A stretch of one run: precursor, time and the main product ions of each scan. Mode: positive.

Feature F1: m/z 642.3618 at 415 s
188.0912 68
220.0371 107
339.2900 999
340.2931 238

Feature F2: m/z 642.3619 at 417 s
188.0918 61
220.0368 134
339.2898 999
340.2931 251

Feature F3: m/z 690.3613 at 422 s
188.0916 88
220.0366 118
268.0583 44
387.2896 58
389.3052 999
390.3085 245

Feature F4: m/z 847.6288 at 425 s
104.1073 190
184.0733 373
478.3292 80
496.3398 999
497.3442 287
498.3453 45
518.3231 41

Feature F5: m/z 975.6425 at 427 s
104.1071 122
184.0734 230
339.2902 49
459.2491 49
478.3294 68
496.3409 999
497.3455 283
498.3457 46
502.2921 76

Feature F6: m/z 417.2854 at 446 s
137.0460 999
138.0481 83
146.9829 56
184.0719 76
221.0558 50
321.1447 110
417.2828 69

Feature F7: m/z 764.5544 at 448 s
184.0723 101
334.2852 169
335.2890 42
366.3116 999
367.3145 247
368.3164 45

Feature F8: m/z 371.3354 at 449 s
256.2637 117
268.2619 51
282.2793 44
306.3161 95
324.3263 999
325.3292 297
335.2903 75
336.2911 187
337.2956 128

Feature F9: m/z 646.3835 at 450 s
122.0597 58
140.0701 80
152.0700 69
170.0805 55
188.0916 298
206.1017 55
220.0378 62
286.9900 47
294.0724 87
341.3058 999
342.3086 247
465.2354 59
542.3247 163
543.3295 43
560.3351 335
561.3378 94
608.3525 40

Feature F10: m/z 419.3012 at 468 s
137.0455 999
138.0481 91
184.0728 102
386.3184 215
387.3152 46

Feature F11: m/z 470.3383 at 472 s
124.9985 50
184.0742 113
218.0924 418
219.0956 57
232.1076 59
294.3204 68
295.3181 249
363.2863 41
365.3547 43
412.2957 64
438.3126 999
439.3128 380
440.3176 93
467.3305 42
470.3380 282

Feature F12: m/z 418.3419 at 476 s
81.0709 44
109.1017 43
114.0667 116
137.0448 151
184.0728 200
276.2672 50
283.2570 51
297.2749 43
311.2530 69
315.2773 70
358.3226 51
372.3271 241
386.3170 999
387.3197 380
388.3216 51
418.3419 212

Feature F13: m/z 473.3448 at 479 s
130.0549 55
136.0081 50
137.0459 63
162.0213 61
184.0731 263
189.0354 110
226.2530 215
227.2589 92
323.2504 188
324.2602 56
438.3128 86
439.3210 161
442.3073 69
471.2843 77
473.3474 999

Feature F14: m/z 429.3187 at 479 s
107.0505 44
109.1009 39
137.0451 114
184.0727 62
311.2944 98
322.3264 41
384.3268 161
385.3316 57
429.3198 999

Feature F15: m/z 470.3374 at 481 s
135.0016 77
184.0739 186
218.0921 563
219.0972 82
438.3119 999
439.3143 408
468.3607 50
470.3386 291

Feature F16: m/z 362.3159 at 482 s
95.0862 86
114.0680 141
126.0653 41
152.0798 88
253.2507 33
263.2508 143
305.2962 94
306.2906 42
334.2871 539
362.3194 999

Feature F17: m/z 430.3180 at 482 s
114.0674 58
137.0460 999
138.0520 72
158.9646 50
184.0733 111
311.2961 219
383.2735 46
384.3229 87
414.3342 46
430.3214 191

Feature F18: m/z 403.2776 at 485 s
107.0490 189
297.2357 999
298.2385 168
299.2326 68
360.3009 55
374.3176 73

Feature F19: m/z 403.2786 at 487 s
107.0493 235
137.0459 48
184.0728 46
297.2361 999
298.2394 126
311.2922 45
360.3041 129
374.3164 163
403.2786 55

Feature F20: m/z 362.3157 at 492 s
114.0667 49
152.0809 25
226.9523 32
252.2784 37
263.2507 44
291.2806 346
292.2844 64
306.2930 27
334.2880 240
362.3163 999

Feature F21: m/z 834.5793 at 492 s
184.0734 999
185.0767 63
834.5754 117

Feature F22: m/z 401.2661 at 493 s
137.0465 90
184.0712 78
283.2623 43
284.2979 55
292.2942 42
296.2935 113
310.3113 92
311.2955 183
334.3481 84
352.3567 999
353.2621 45
353.3604 736
354.3620 46
399.3048 63
401.2657 87

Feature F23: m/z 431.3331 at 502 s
107.0495 149
120.0815 89
135.1178 41
184.0734 82
311.2952 192
312.2992 60
323.2513 82
325.2663 663
326.2736 92
339.2898 85
368.3315 91
386.3417 999
387.3468 172

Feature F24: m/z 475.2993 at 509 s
107.0497 144
108.0521 63
134.9996 55
184.0735 367
251.0158 55
251.0472 999
252.0532 100
255.1353 189
307.1097 875
308.1161 118
325.2660 426
326.2650 54
327.2696 50
363.1720 799
364.1773 128
371.3102 88
372.3135 53
419.2301 71
473.2992 70
473.3617 60

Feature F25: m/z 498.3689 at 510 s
148.0767 54
158.9650 49
184.0732 387
218.0927 320
219.0928 59
299.1948 51
440.3296 53
441.2141 138
442.2321 48
466.3443 999
467.3423 208
495.5784 61
498.3652 195

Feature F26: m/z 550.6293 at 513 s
111.1170 25
123.0462 24
184.0746 42
547.3990 22
550.6295 999

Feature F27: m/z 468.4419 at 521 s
102.0917 108
184.0724 107
241.1557 68
255.1353 433
279.1539 60
311.2935 628
312.2981 204
328.3212 139
368.3511 999
369.3548 313
370.3618 42
468.4430 469

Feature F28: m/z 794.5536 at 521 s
184.0735 999
185.0760 68
341.3040 83
495.4043 283
496.4098 104
535.4383 81
536.4351 41
617.5145 173
618.5165 49
635.5307 118
636.5178 40

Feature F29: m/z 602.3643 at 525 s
196.0819 12
200.9494 12
309.2793 79
310.2825 19
341.3023 15
506.3571 18
507.3568 13
602.3627 999

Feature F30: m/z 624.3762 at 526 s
477.9883 45
540.0062 121
558.0168 40
622.0287 999

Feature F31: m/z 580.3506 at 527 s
179.0688 16
184.0735 62
309.2784 45
419.3073 19
559.3071 17
578.6560 55
580.3508 999

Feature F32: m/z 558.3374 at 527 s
89.0619 11
121.1013 12
135.0003 12
309.2793 52
310.2841 15
558.3383 999

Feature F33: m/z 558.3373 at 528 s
89.0598 44
153.0909 22
181.0814 25
184.0710 56
251.0914 56
309.2773 100
310.2912 24
555.2616 77
555.4644 22
556.2776 36
558.3364 999

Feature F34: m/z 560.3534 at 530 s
95.0910 14
181.0712 13
184.0734 21
251.0916 52
309.2781 47
310.2837 19
558.3362 58
558.8327 30
560.3536 999

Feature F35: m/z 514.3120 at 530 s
184.0722 142
309.2801 142
310.2813 42
514.3115 999

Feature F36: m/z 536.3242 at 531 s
158.9611 119
184.0754 243
209.0809 156
233.1135 130
251.0907 387
256.1403 146
309.2777 393
310.2790 124
420.7468 127
536.3246 999

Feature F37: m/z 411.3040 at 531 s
297.2360 215
298.2374 53
309.2349 42
365.2999 999
366.3012 211
367.2973 49
376.3336 47
411.3041 214

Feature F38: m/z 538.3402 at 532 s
123.0817 14
124.9983 14
184.0763 39
200.9559 15
252.0895 14
256.1427 21
282.2800 28
309.2800 79
323.1161 14
323.1406 14
536.3273 27
536.8237 23
538.3383 999

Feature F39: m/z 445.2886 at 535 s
370.2606 48
399.2827 999
400.2860 362
401.2834 59
445.2880 276

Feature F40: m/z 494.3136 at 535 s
184.0725 305
309.2840 67
492.3167 69
494.3121 999

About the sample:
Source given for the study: food metagenome
MS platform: maXis
Extract: ethanol
Material: food and beverage
Method: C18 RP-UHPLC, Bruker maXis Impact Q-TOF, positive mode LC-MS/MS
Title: Global Foodomics dataset 3500
Keywords: food
Repository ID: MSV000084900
